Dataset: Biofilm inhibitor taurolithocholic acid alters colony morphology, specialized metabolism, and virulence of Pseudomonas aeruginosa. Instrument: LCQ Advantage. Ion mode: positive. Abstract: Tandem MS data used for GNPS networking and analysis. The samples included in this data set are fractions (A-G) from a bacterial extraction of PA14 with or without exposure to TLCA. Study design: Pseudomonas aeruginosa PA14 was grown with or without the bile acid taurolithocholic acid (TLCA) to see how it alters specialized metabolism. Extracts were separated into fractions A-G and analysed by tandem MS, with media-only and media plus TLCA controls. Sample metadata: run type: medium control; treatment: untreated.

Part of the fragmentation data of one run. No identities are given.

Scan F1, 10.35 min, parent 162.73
    pic 88.97 / 6
    pic 100.63 / 11
    pic 104.64 / 17
    pic 106.75 / 33
    pic 111.59 / 4
    pic 116.83 / 39
    pic 118.75 / 28
    pic 120.73 / 9
    pic 130.53 / 65
    pic 134.25 / 18
    pic 140.37 / 11
    pic 144.56 / 53
    pic 148.54 / 69
    pic 162.78 / 100

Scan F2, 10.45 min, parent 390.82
    pic 111.89 / 1
    pic 112.66 / 3
    pic 120.76 / 1
    pic 148.88 / 100
    pic 165.38 / 2
    pic 166.00 / 1
    pic 166.67 / 52
    pic 180.70 / 3
    pic 259.49 / 4
    pic 260.43 / 16
    pic 277.64 / 6
    pic 278.65 / 79

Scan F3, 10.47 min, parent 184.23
    pic 96.80 / 7
    pic 98.77 / 14
    pic 106.83 / 5
    pic 110.76 / 6
    pic 120.82 / 3
    pic 126.38 / 12
    pic 128.71 / 5
    pic 145.64 / 5
    pic 151.59 / 51
    pic 152.66 / 21
    pic 154.54 / 53
    pic 155.56 / 100
    pic 156.84 / 63
    pic 165.68 / 35
    pic 166.82 / 35
    pic 169.16 / 1
    pic 174.75 / 9

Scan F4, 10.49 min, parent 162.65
    pic 80.47 / 16
    pic 89.60 / 11
    pic 104.76 / 56
    pic 106.48 / 80
    pic 116.05 / 51
    pic 116.76 / 24
    pic 118.77 / 70
    pic 120.74 / 27
    pic 127.62 / 18
    pic 130.63 / 82
    pic 134.76 / 6
    pic 144.15 / 7
    pic 144.82 / 53
    pic 145.69 / 34
    pic 147.38 / 78
    pic 148.31 / 100
    pic 151.45 / 78
    pic 162.82 / 50

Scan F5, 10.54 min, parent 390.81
    pic 112.33 / 6
    pic 148.88 / 100
    pic 166.61 / 52
    pic 259.20 / 3
    pic 260.31 / 19
    pic 278.64 / 86
    pic 381.54 / 2

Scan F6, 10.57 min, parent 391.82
    pic 112.65 / 2
    pic 148.88 / 99
    pic 149.90 / 1
    pic 166.64 / 55
    pic 180.75 / 1
    pic 188.54 / 1
    pic 257.35 / 2
    pic 259.78 / 11
    pic 260.48 / 25
    pic 277.61 / 1
    pic 278.64 / 100
    pic 279.64 / 3

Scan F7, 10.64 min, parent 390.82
    pic 112.29 / 5
    pic 148.88 / 100
    pic 165.55 / 1
    pic 166.63 / 62
    pic 258.38 / 2
    pic 259.47 / 2
    pic 260.38 / 17
    pic 278.67 / 71

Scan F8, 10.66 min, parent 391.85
    pic 109.85 / 1
    pic 112.58 / 2
    pic 148.89 / 100
    pic 166.66 / 50
    pic 180.69 / 1
    pic 258.53 / 1
    pic 259.67 / 4
    pic 260.43 / 27
    pic 277.81 / 3
    pic 278.65 / 87
    pic 279.66 / 1
    pic 320.36 / 1

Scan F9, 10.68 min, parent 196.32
    pic 103.34 / 2
    pic 132.32 / 1
    pic 133.79 / 1
    pic 160.19 / 4
    pic 162.92 / 5
    pic 163.58 / 100
    pic 168.70 / 1
    pic 178.46 / 8
    pic 180.43 / 9
    pic 181.32 / 38

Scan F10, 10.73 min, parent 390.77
    pic 112.58 / 5
    pic 120.94 / 1
    pic 148.13 / 1
    pic 148.86 / 100
    pic 149.57 / 1
    pic 165.93 / 3
    pic 166.66 / 69
    pic 260.38 / 23
    pic 277.63 / 1
    pic 278.64 / 76

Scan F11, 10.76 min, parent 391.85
    pic 111.73 / 1
    pic 112.55 / 2
    pic 148.88 / 95
    pic 150.00 / 1
    pic 166.64 / 47
    pic 180.51 / 1
    pic 258.99 / 4
    pic 260.33 / 29
    pic 277.31 / 2
    pic 278.66 / 100
    pic 279.58 / 3
    pic 377.55 / 1

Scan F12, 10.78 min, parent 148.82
    pic 56.51 / 3
    pic 66.92 / 2
    pic 101.74 / 10
    pic 102.41 / 8
    pic 115.52 / 3
    pic 116.57 / 100
    pic 120.68 / 6
    pic 121.47 / 2
    pic 122.59 / 2
    pic 130.66 / 13
    pic 134.42 / 42
    pic 138.58 / 6
    pic 148.77 / 41

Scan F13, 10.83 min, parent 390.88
    pic 112.43 / 3
    pic 148.88 / 100
    pic 162.88 / 2
    pic 165.03 / 1
    pic 166.61 / 46
    pic 259.40 / 1
    pic 260.29 / 16
    pic 278.58 / 71
    pic 380.20 / 1

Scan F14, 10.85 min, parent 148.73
    pic 101.68 / 2
    pic 116.53 / 100
    pic 120.97 / 14
    pic 122.64 / 4
    pic 129.93 / 3
    pic 130.62 / 14
    pic 131.94 / 9
    pic 133.31 / 2
    pic 134.43 / 73
    pic 138.02 / 11
    pic 148.73 / 27

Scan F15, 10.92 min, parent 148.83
    pic 45.69 / 4
    pic 72.78 / 7
    pic 92.67 / 5
    pic 102.02 / 5
    pic 107.43 / 1
    pic 115.40 / 6
    pic 116.52 / 100
    pic 120.86 / 9
    pic 129.77 / 4
    pic 130.89 / 16
    pic 134.53 / 67
    pic 148.76 / 50

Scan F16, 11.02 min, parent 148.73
    pic 72.57 / 5
    pic 84.75 / 6
    pic 88.79 / 5
    pic 104.90 / 3
    pic 106.45 / 3
    pic 116.47 / 100
    pic 130.04 / 13
    pic 133.02 / 8
    pic 134.44 / 77
    pic 138.46 / 14
    pic 148.87 / 51

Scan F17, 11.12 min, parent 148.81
    pic 101.21 / 12
    pic 102.63 / 4
    pic 116.50 / 100
    pic 120.24 / 12
    pic 121.04 / 5
    pic 129.49 / 6
    pic 130.62 / 9
    pic 133.44 / 3
    pic 134.51 / 21
    pic 138.73 / 9
    pic 148.69 / 44

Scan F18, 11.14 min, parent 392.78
    pic 112.66 / 8
    pic 113.55 / 7
    pic 148.88 / 95
    pic 149.96 / 52
    pic 150.95 / 3
    pic 162.73 / 3
    pic 166.63 / 30
    pic 167.67 / 25
    pic 168.60 / 5
    pic 260.25 / 10
    pic 261.39 / 28
    pic 277.79 / 2
    pic 278.64 / 39
    pic 279.59 / 100
    pic 280.61 / 2
    pic 355.30 / 3
    pic 358.28 / 6
    pic 383.79 / 3

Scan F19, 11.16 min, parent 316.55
    pic 168.79 / 37
    pic 222.66 / 11
    pic 251.58 / 14
    pic 253.92 / 9
    pic 270.50 / 31
    pic 273.22 / 8
    pic 274.86 / 5
    pic 283.71 / 27
    pic 288.32 / 32
    pic 298.52 / 100
    pic 301.57 / 54
    pic 302.27 / 8
    pic 316.84 / 10

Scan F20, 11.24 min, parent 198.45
    pic 106.86 / 14
    pic 109.61 / 22
    pic 113.55 / 37
    pic 115.16 / 25
    pic 123.80 / 10
    pic 151.92 / 35
    pic 162.37 / 49
    pic 165.40 / 100
    pic 166.15 / 9
    pic 167.01 / 11
    pic 168.83 / 10
    pic 179.38 / 20
    pic 180.04 / 41
    pic 183.51 / 22
    pic 184.33 / 27
    pic 188.41 / 15
    pic 196.41 / 15
    pic 198.78 / 42

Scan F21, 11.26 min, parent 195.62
    pic 101.78 / 3
    pic 106.78 / 3
    pic 124.31 / 4
    pic 132.73 / 6
    pic 136.89 / 4
    pic 161.99 / 1
    pic 163.61 / 100
    pic 166.39 / 10
    pic 167.95 / 4
    pic 176.45 / 23
    pic 178.69 / 9
    pic 180.11 / 18
    pic 181.37 / 55
    pic 193.47 / 2
    pic 195.91 / 12

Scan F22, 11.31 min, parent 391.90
    pic 112.53 / 4
    pic 148.25 / 2
    pic 148.88 / 100
    pic 150.09 / 1
    pic 164.81 / 1
    pic 166.67 / 53
    pic 257.49 / 1
    pic 259.51 / 8
    pic 260.40 / 29
    pic 261.60 / 1
    pic 277.86 / 5
    pic 278.62 / 89
    pic 279.69 / 4

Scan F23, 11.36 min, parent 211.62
    pic 110.47 / 12
    pic 148.77 / 100
    pic 149.82 / 12
    pic 164.77 / 18
    pic 166.03 / 60
    pic 166.77 / 27
    pic 174.06 / 7
    pic 176.68 / 17
    pic 179.76 / 17
    pic 180.70 / 12
    pic 183.83 / 29
    pic 186.57 / 19
    pic 192.54 / 9
    pic 193.85 / 18
    pic 194.64 / 14
    pic 202.26 / 7
    pic 205.81 / 61
    pic 211.92 / 17

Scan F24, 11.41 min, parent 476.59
    pic 220.33 / 5
    pic 221.00 / 7
    pic 308.85 / 4
    pic 316.71 / 14
    pic 353.27 / 14
    pic 353.90 / 17
    pic 362.56 / 5
    pic 369.66 / 4
    pic 381.23 / 15
    pic 382.41 / 14
    pic 406.00 / 2
    pic 409.12 / 6
    pic 421.46 / 5
    pic 422.59 / 7
    pic 458.98 / 100
    pic 460.06 / 4

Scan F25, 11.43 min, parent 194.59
    pic 84.42 / 20
    pic 88.69 / 11
    pic 117.69 / 10
    pic 122.45 / 3
    pic 130.59 / 9
    pic 132.87 / 29
    pic 134.88 / 8
    pic 148.78 / 5
    pic 150.33 / 9
    pic 161.60 / 81
    pic 162.65 / 100
    pic 166.35 / 14
    pic 175.44 / 5
    pic 176.49 / 15
    pic 179.38 / 93
    pic 194.81 / 50

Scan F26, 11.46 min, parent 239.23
    pic 118.82 / 5
    pic 128.76 / 6
    pic 135.01 / 8
    pic 161.46 / 5
    pic 162.77 / 100
    pic 192.78 / 5
    pic 194.54 / 2
    pic 210.99 / 3
    pic 216.47 / 4
    pic 220.88 / 13
    pic 224.52 / 5
    pic 225.44 / 3
    pic 238.92 / 20

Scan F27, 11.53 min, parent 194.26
    pic 109.84 / 9
    pic 133.87 / 22
    pic 138.82 / 16
    pic 160.79 / 5
    pic 161.55 / 100
    pic 165.75 / 6
    pic 166.78 / 15
    pic 176.77 / 55
    pic 179.51 / 52
    pic 180.58 / 6
    pic 192.60 / 19

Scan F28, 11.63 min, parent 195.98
    pic 132.66 / 5
    pic 150.84 / 1
    pic 163.57 / 100
    pic 164.73 / 2
    pic 176.82 / 1
    pic 179.90 / 3
    pic 181.36 / 31

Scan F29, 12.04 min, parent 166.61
    pic 104.78 / 13
    pic 106.78 / 15
    pic 120.11 / 17
    pic 122.34 / 2
    pic 133.57 / 21
    pic 134.68 / 26
    pic 138.92 / 3
    pic 148.53 / 51
    pic 149.42 / 23
    pic 151.81 / 8
    pic 152.65 / 100
    pic 166.71 / 31

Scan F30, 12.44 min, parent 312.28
    pic 200.05 / 35
    pic 210.92 / 12
    pic 239.17 / 53
    pic 247.22 / 5
    pic 253.86 / 14
    pic 267.64 / 6
    pic 268.49 / 17
    pic 271.31 / 5
    pic 282.03 / 10
    pic 284.49 / 25
    pic 285.30 / 14
    pic 294.44 / 100
    pic 295.87 / 32
    pic 296.79 / 17
    pic 297.70 / 24
    pic 298.55 / 31
    pic 303.76 / 40
    pic 311.98 / 41

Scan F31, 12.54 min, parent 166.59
    pic 104.70 / 7
    pic 106.56 / 16
    pic 108.49 / 20
    pic 117.82 / 5
    pic 119.89 / 60
    pic 130.56 / 10
    pic 133.60 / 22
    pic 134.50 / 47
    pic 137.27 / 6
    pic 138.88 / 7
    pic 148.73 / 100
    pic 149.35 / 7
    pic 151.50 / 25
    pic 152.34 / 35
    pic 166.72 / 23

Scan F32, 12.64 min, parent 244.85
    pic 69.76 / 6
    pic 119.86 / 15
    pic 130.62 / 2
    pic 166.78 / 1
    pic 198.92 / 1
    pic 199.95 / 1
    pic 212.86 / 1
    pic 216.75 / 31
    pic 226.85 / 1
    pic 227.87 / 1
    pic 230.28 / 1
    pic 244.87 / 100

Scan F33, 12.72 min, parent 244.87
    pic 69.79 / 8
    pic 119.85 / 16
    pic 152.91 / 1
    pic 160.86 / 1
    pic 173.10 / 1
    pic 188.52 / 2
    pic 194.79 / 1
    pic 199.84 / 4
    pic 211.81 / 1
    pic 216.77 / 28
    pic 244.89 / 100

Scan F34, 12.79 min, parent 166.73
    pic 104.51 / 43
    pic 119.83 / 26
    pic 122.44 / 8
    pic 124.92 / 8
    pic 134.07 / 27
    pic 134.69 / 20
    pic 138.66 / 16
    pic 148.87 / 100
    pic 149.78 / 4
    pic 151.52 / 14
    pic 152.46 / 59
    pic 166.80 / 42

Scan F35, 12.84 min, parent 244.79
    pic 69.04 / 2
    pic 69.74 / 10
    pic 119.89 / 23
    pic 136.96 / 2
    pic 140.86 / 1
    pic 188.80 / 3
    pic 199.65 / 5
    pic 201.23 / 1
    pic 216.76 / 34
    pic 226.59 / 2
    pic 227.82 / 1
    pic 244.87 / 100

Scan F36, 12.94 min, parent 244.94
    pic 69.65 / 4
    pic 119.83 / 16
    pic 188.57 / 1
    pic 199.48 / 1
    pic 216.74 / 25
    pic 217.75 / 2
    pic 230.17 / 1
    pic 244.87 / 100

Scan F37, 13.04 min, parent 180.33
    pic 108.81 / 4
    pic 134.56 / 21
    pic 148.48 / 12
    pic 149.75 / 6
    pic 161.62 / 6
    pic 162.72 / 100
    pic 165.20 / 8

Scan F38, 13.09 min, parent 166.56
    pic 104.77 / 20
    pic 106.74 / 21
    pic 110.59 / 3
    pic 119.76 / 16
    pic 120.86 / 16
    pic 121.93 / 4
    pic 122.83 / 9
    pic 130.49 / 4
    pic 132.46 / 5
    pic 134.46 / 50
    pic 148.81 / 100
    pic 151.53 / 16
    pic 152.51 / 12
    pic 153.28 / 12
    pic 166.65 / 37

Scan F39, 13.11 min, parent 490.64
    pic 230.11 / 24
    pic 244.95 / 5
    pic 266.56 / 100
    pic 280.32 / 7
    pic 281.65 / 7
    pic 378.57 / 71
    pic 385.88 / 4
    pic 387.22 / 3
    pic 408.99 / 16
    pic 410.15 / 27
    pic 443.91 / 3
    pic 467.70 / 10
    pic 471.01 / 10
    pic 472.70 / 17
    pic 476.43 / 11
    pic 480.88 / 11
    pic 481.64 / 14

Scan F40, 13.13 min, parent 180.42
    pic 80.00 / 9
    pic 80.75 / 30
    pic 82.76 / 8
    pic 104.81 / 16
    pic 118.42 / 9
    pic 119.21 / 18
    pic 122.72 / 11
    pic 138.63 / 12
    pic 144.93 / 10
    pic 152.66 / 17
    pic 163.00 / 100
    pic 163.74 / 5
    pic 165.41 / 19
    pic 178.91 / 10

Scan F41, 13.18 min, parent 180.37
    pic 104.72 / 15
    pic 122.69 / 17
    pic 148.62 / 17
    pic 149.60 / 5
    pic 152.82 / 13
    pic 161.70 / 28
    pic 162.64 / 100
    pic 165.60 / 3
    pic 167.58 / 47

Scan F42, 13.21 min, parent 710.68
    pic 507.84 / 22
    pic 556.02 / 100
    pic 664.65 / 23
    pic 673.11 / 43
    pic 673.95 / 85
    pic 693.22 / 79

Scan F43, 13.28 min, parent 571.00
    pic 308.66 / 23
    pic 357.48 / 26
    pic 402.35 / 18
    pic 418.99 / 13
    pic 457.94 / 4
    pic 481.62 / 21
    pic 513.53 / 24
    pic 521.20 / 16
    pic 534.56 / 6
    pic 539.67 / 14
    pic 542.67 / 20
    pic 552.16 / 42
    pic 561.24 / 8
    pic 570.95 / 100

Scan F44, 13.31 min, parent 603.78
    pic 334.35 / 26
    pic 441.81 / 41
    pic 455.27 / 8
    pic 463.97 / 58
    pic 582.06 / 100

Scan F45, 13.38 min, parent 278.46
    pic 124.67 / 27
    pic 132.67 / 12
    pic 148.87 / 69
    pic 154.65 / 15
    pic 169.12 / 26
    pic 202.95 / 13
    pic 204.55 / 100
    pic 218.45 / 28
    pic 226.24 / 21
    pic 242.12 / 14
    pic 249.95 / 16
    pic 260.96 / 10
    pic 263.50 / 35
    pic 268.34 / 11
    pic 278.74 / 52

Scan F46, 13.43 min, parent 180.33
    pic 59.57 / 13
    pic 105.86 / 16
    pic 122.84 / 19
    pic 123.76 / 11
    pic 138.74 / 4
    pic 152.58 / 18
    pic 162.57 / 100
    pic 164.36 / 5

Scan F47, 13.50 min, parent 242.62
    pic 108.19 / 6
    pic 164.86 / 4
    pic 168.46 / 3
    pic 210.52 / 4
    pic 214.93 / 3
    pic 216.08 / 5
    pic 219.62 / 7
    pic 224.61 / 12
    pic 228.69 / 5
    pic 242.90 / 100

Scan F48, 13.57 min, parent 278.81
    pic 148.81 / 42
    pic 160.01 / 9
    pic 162.83 / 20
    pic 166.78 / 42
    pic 202.26 / 4
    pic 204.58 / 100
    pic 222.45 / 35
    pic 233.00 / 6
    pic 246.66 / 23
    pic 250.61 / 19
    pic 255.23 / 22
    pic 260.65 / 15
    pic 264.37 / 14
    pic 270.42 / 17
    pic 279.11 / 15

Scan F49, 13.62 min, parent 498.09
    pic 199.75 / 49
    pic 289.93 / 24
    pic 409.63 / 13
    pic 412.57 / 14
    pic 429.54 / 100
    pic 438.76 / 51
    pic 447.38 / 8
    pic 464.22 / 10
    pic 465.77 / 15
    pic 466.75 / 42
    pic 471.72 / 49
    pic 478.25 / 43
    pic 479.82 / 56
    pic 488.31 / 9
    pic 497.75 / 98

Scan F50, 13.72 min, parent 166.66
    pic 104.71 / 36
    pic 105.71 / 33
    pic 106.62 / 24
    pic 119.86 / 98
    pic 120.87 / 35
    pic 122.52 / 19
    pic 123.21 / 6
    pic 134.45 / 100
    pic 147.22 / 17
    pic 148.65 / 76
    pic 150.95 / 49
    pic 152.43 / 47
    pic 165.08 / 37
    pic 167.01 / 52

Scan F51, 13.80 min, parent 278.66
    pic 148.70 / 100
    pic 166.35 / 10
    pic 171.47 / 7
    pic 202.56 / 10
    pic 204.29 / 95
    pic 236.35 / 4
    pic 248.76 / 26
    pic 250.88 / 16
    pic 252.42 / 7
    pic 259.43 / 14
    pic 269.73 / 40
    pic 278.89 / 25

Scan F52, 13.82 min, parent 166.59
    pic 92.77 / 9
    pic 104.76 / 22
    pic 119.79 / 59
    pic 121.68 / 6
    pic 134.50 / 96
    pic 148.63 / 75
    pic 152.56 / 100
    pic 165.06 / 11
    pic 166.72 / 37

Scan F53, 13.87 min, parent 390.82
    pic 112.45 / 5
    pic 148.19 / 3
    pic 148.88 / 100
    pic 162.77 / 3
    pic 166.65 / 51
    pic 180.56 / 1
    pic 258.78 / 2
    pic 260.26 / 17
    pic 277.92 / 6
    pic 278.67 / 67
    pic 390.51 / 1

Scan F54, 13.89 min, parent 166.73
    pic 104.79 / 91
    pic 119.75 / 54
    pic 124.25 / 43
    pic 130.85 / 10
    pic 133.54 / 28
    pic 134.35 / 66
    pic 136.41 / 6
    pic 138.16 / 5
    pic 138.93 / 5
    pic 148.79 / 72
    pic 152.45 / 100
    pic 162.81 / 4
    pic 166.63 / 51

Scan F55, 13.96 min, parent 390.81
    pic 112.30 / 4
    pic 148.88 / 100
    pic 166.65 / 44
    pic 180.64 / 1
    pic 259.53 / 6
    pic 260.41 / 16
    pic 277.80 / 1
    pic 278.63 / 55

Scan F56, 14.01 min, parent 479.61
    pic 196.88 / 39
    pic 228.68 / 48
    pic 241.83 / 17
    pic 337.85 / 22
    pic 339.90 / 26
    pic 404.43 / 93
    pic 418.90 / 76
    pic 422.01 / 39
    pic 437.23 / 100
    pic 450.04 / 4
    pic 460.55 / 35
    pic 469.46 / 12
    pic 479.65 / 19

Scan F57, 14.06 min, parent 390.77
    pic 112.56 / 3
    pic 148.87 / 100
    pic 149.55 / 2
    pic 162.81 / 3
    pic 165.85 / 1
    pic 166.66 / 45
    pic 180.71 / 1
    pic 255.09 / 1
    pic 259.56 / 2
    pic 260.48 / 12
    pic 277.89 / 1
    pic 278.63 / 60
    pic 308.73 / 1
    pic 369.90 / 1
    pic 371.80 / 1
    pic 374.91 / 1

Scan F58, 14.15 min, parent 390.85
    pic 112.61 / 3
    pic 120.90 / 1
    pic 148.87 / 100
    pic 164.97 / 2
    pic 165.97 / 2
    pic 166.65 / 58
    pic 259.28 / 2
    pic 260.40 / 19
    pic 277.64 / 1
    pic 278.62 / 82
    pic 330.64 / 1

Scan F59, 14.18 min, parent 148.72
    pic 72.56 / 12
    pic 86.77 / 2
    pic 105.00 / 1
    pic 116.46 / 100
    pic 120.48 / 3
    pic 129.86 / 8
    pic 130.67 / 1
    pic 134.41 / 26
    pic 145.48 / 3
    pic 148.97 / 19

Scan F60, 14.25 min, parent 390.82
    pic 111.43 / 1
    pic 112.53 / 3
    pic 148.88 / 100
    pic 166.62 / 46
    pic 180.66 / 1
    pic 258.60 / 1
    pic 259.57 / 4
    pic 260.39 / 22
    pic 277.38 / 1
    pic 278.67 / 67

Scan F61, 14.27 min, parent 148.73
    pic 72.74 / 2
    pic 75.77 / 4
    pic 102.37 / 3
    pic 107.02 / 5
    pic 116.53 / 100
    pic 121.23 / 4
    pic 128.93 / 1
    pic 129.64 / 2
    pic 131.01 / 1
    pic 132.07 / 2
    pic 133.36 / 6
    pic 134.56 / 31
    pic 148.80 / 41

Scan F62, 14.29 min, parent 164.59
    pic 88.27 / 8
    pic 107.73 / 12
    pic 108.77 / 6
    pic 117.57 / 15
    pic 132.69 / 100
    pic 133.53 / 18
    pic 136.28 / 6
    pic 146.95 / 32
    pic 149.88 / 67
    pic 150.53 / 50
    pic 164.59 / 27

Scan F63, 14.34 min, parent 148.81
    pic 72.04 / 2
    pic 101.78 / 3
    pic 104.56 / 2
    pic 116.55 / 100
    pic 120.70 / 7
    pic 130.44 / 3
    pic 134.47 / 34
    pic 148.73 / 22

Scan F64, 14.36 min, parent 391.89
    pic 112.50 / 6
    pic 148.12 / 2
    pic 148.88 / 100
    pic 149.85 / 4
    pic 162.73 / 2
    pic 166.64 / 46
    pic 180.06 / 1
    pic 180.79 / 2
    pic 248.20 / 1
    pic 258.58 / 2
    pic 259.62 / 5
    pic 260.42 / 38
    pic 277.61 / 2
    pic 278.62 / 93
    pic 279.76 / 2
    pic 358.79 / 1

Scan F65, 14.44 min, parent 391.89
    pic 112.51 / 5
    pic 148.88 / 100
    pic 149.96 / 3
    pic 166.63 / 47
    pic 180.57 / 2
    pic 259.67 / 9
    pic 260.47 / 31
    pic 277.51 / 1
    pic 278.61 / 91
    pic 279.58 / 2
    pic 284.24 / 1
    pic 392.18 / 1

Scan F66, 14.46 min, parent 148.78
    pic 89.46 / 2
    pic 90.16 / 2
    pic 92.76 / 2
    pic 99.58 / 4
    pic 101.66 / 6
    pic 106.72 / 3
    pic 115.77 / 11
    pic 116.54 / 100
    pic 121.00 / 2
    pic 130.81 / 3
    pic 132.88 / 2
    pic 134.49 / 32
    pic 148.94 / 20

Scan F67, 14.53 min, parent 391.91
    pic 112.67 / 2
    pic 148.15 / 1
    pic 148.85 / 100
    pic 149.73 / 1
    pic 162.86 / 2
    pic 166.00 / 3
    pic 166.68 / 50
    pic 167.87 / 1
    pic 180.55 / 1
    pic 259.39 / 7
    pic 260.43 / 36
    pic 278.01 / 8
    pic 278.68 / 91
    pic 279.66 / 2
    pic 353.06 / 1

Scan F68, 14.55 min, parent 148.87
    pic 57.56 / 1
    pic 72.71 / 7
    pic 92.89 / 2
    pic 102.48 / 1
    pic 116.53 / 100
    pic 130.34 / 4
    pic 131.48 / 2
    pic 133.71 / 7
    pic 134.49 / 25
    pic 135.81 / 1
    pic 148.92 / 18

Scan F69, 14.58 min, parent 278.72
    pic 94.98 / 6
    pic 148.11 / 6
    pic 148.77 / 26
    pic 162.57 / 5
    pic 166.70 / 35
    pic 203.33 / 17
    pic 204.64 / 100
    pic 214.68 / 2
    pic 250.64 / 6
    pic 260.62 / 15
    pic 264.13 / 12
    pic 265.50 / 4
    pic 269.89 / 5
    pic 275.82 / 6
    pic 279.03 / 5

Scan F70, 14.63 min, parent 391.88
    pic 112.05 / 4
    pic 112.75 / 5
    pic 148.87 / 100
    pic 149.94 / 4
    pic 163.96 / 1
    pic 166.07 / 9
    pic 166.72 / 42
    pic 167.48 / 2
    pic 180.54 / 2
    pic 185.77 / 2
    pic 254.28 / 2
    pic 258.62 / 2
    pic 259.47 / 7
    pic 260.33 / 40
    pic 278.00 / 10
    pic 278.69 / 92
    pic 279.59 / 7
    pic 358.68 / 1

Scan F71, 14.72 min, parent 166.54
    pic 74.18 / 12
    pic 84.69 / 11
    pic 105.11 / 39
    pic 119.15 / 14
    pic 119.89 / 100
    pic 120.83 / 82
    pic 122.51 / 6
    pic 133.76 / 39
    pic 134.52 / 18
    pic 138.75 / 17
    pic 148.82 / 95
    pic 150.37 / 4
    pic 152.19 / 32
    pic 156.22 / 12
    pic 160.65 / 7
    pic 166.84 / 90

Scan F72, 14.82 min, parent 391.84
    pic 112.54 / 6
    pic 147.93 / 2
    pic 148.86 / 100
    pic 149.74 / 1
    pic 162.98 / 1
    pic 166.69 / 47
    pic 180.68 / 1
    pic 257.07 / 1
    pic 258.52 / 2
    pic 259.64 / 9
    pic 260.40 / 31
    pic 277.22 / 3
    pic 277.95 / 2
    pic 278.64 / 81
    pic 358.43 / 1

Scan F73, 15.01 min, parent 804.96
    pic 398.48 / 2
    pic 412.88 / 72
    pic 413.96 / 100
    pic 500.26 / 2
    pic 565.26 / 14
    pic 636.20 / 4
    pic 665.63 / 9
    pic 711.83 / 6
    pic 733.83 / 3
    pic 735.69 / 3
    pic 758.72 / 3
    pic 778.64 / 3
    pic 786.13 / 10
    pic 787.33 / 4
    pic 805.17 / 5

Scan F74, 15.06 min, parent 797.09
    pic 266.44 / 11
    pic 405.40 / 15
    pic 488.62 / 23
    pic 648.71 / 13
    pic 712.70 / 12
    pic 713.88 / 100
    pic 728.78 / 8
    pic 735.12 / 5
    pic 737.91 / 19
    pic 763.95 / 22
    pic 765.02 / 27
    pic 791.41 / 11
    pic 796.75 / 63
